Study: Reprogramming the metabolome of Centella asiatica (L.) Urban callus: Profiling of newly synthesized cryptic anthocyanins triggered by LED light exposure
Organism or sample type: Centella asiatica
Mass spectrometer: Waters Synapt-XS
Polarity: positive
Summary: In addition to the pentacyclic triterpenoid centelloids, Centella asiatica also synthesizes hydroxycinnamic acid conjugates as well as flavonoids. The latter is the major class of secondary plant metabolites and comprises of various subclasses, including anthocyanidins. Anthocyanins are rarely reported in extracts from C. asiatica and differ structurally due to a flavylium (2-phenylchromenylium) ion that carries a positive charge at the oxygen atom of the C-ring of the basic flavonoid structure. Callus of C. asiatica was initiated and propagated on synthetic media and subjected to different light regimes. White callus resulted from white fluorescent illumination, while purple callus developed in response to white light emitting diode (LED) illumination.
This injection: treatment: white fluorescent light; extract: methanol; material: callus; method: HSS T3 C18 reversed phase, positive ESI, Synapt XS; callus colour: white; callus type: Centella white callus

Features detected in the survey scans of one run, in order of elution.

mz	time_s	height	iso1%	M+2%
340.179	601	2.2e2	-	-
371.181	602	2.4e2	-	-
918.447	602	2.4e2	-	-
354.318	602	2.3e2	-	-
639.197	602	4.2e2	32	-
171.165	602	2.7e2	-	-
934.419	602	5.2e2	62	-
456.222	602	2.6e2	-	-
936.438	602	2.5e2	-	-
548.188	602	2.2e2	-	-
499.169	603	5.9e2	41	-
587.198	603	3.4e2	30	-
354.314	603	2.5e2	-	-
527.226	603	2.3e2	-	-
684.306	603	3.1e2	44	-
354.321	603	2.7e2	-	-
401.194	604	5.1e2	-	-
689.273	604	4.2e2	34	-
749.330	604	5.8e2	-	-
684.329	604	2.5e2	-	-
401.206	604	4.0e2	29	-
934.431	605	2.9e2	46	-
249.137	605	2.7e2	-	-
917.454	605	2.9e2	-	-
341.277	605	2.2e2	-	-
548.175	605	4.7e2	76	-
589.266	605	2.6e2	-	-
557.328	605	3.7e2	-	-
566.168	606	4.5e2	-	-
535.172	606	2.4e2	-	-
417.197	606	2.6e2	42	-
303.114	606	4.3e2	-	-
355.190	606	2.4e2	-	-
620.256	606	2.3e2	-	-
419.211	607	3.8e2	33	-
195.082	607	2.9e2	-	-
354.316	607	2.8e2	-	-
620.266	607	3.2e2	-	-
553.186	607	2.7e2	-	-
688.306	607	2.7e2	-	-
749.343	607	4.3e2	47	-
688.317	607	2.8e2	-	-
423.126	607	2.6e2	-	-
599.184	607	2.2e2	-	-
319.110	608	7.2e2	-	-
171.167	608	2.4e2	-	-
483.188	608	2.3e2	-	-
181.069	608	2.3e2	-	-
354.320	609	2.3e2	-	-
916.410	609	4.9e2	-	-
535.160	609	2.6e2	-	-
340.152	609	2.4e2	-	-
916.451	610	5.6e2	51	-
627.229	610	4.4e2	-	-
622.272	610	4.1e2	44	-
569.224	610	5.5e2	38	-
720.334	610	2.8e2	39	-
307.125	610	3.4e2	-	-
174.146	610	2.2e2	-	-
917.429	610	2.9e2	-	-
617.348	610	2.7e2	-	-
617.204	610	3.7e2	-	-
551.323	610	2.6e2	42	57
617.335	611	3.8e2	-	-
280.124	611	3.3e2	-	-
523.166	611	3.2e2	-	-
354.318	611	2.7e2	-	-
514.191	612	5.6e2	-	-
369.157	612	2.9e2	-	-
171.166	612	2.7e2	-	-
178.077	612	2.2e2	-	-
351.147	612	3.1e2	34	-
548.171	612	6.0e2	54	-
417.194	612	4.9e2	-	-
379.237	612	4.0e2	31	-
917.412	612	2.6e2	-	-
355.188	612	2.6e2	-	-
815.353	613	5.8e2	46	-
379.230	613	4.2e2	-	-
916.448	613	3.7e2	-	-
855.344	613	3.0e2	36	46
369.165	613	3.0e2	-	-
855.376	613	2.4e2	-	-
355.181	613	2.2e2	-	-
619.265	613	6.7e2	42	-
797.353	613	2.5e2	39	-
620.254	613	2.4e2	-	-
466.284	613	3.0e2	-	-
815.395	613	3.0e2	-	-
441.215	613	2.8e2	39	-
444.302	613	6.6e2	37	-
619.238	614	4.9e2	-	-
369.111	614	2.4e2	-	-
178.076	614	6.7e2	-	-
186.072	614	4.6e2	-	-
204.086	614	3.1e2	-	-
369.161	614	2.6e2	-	-
889.369	614	2.4e2	67	-
261.087	614	3.6e2	-	-
600.217	614	2.6e2	-	-
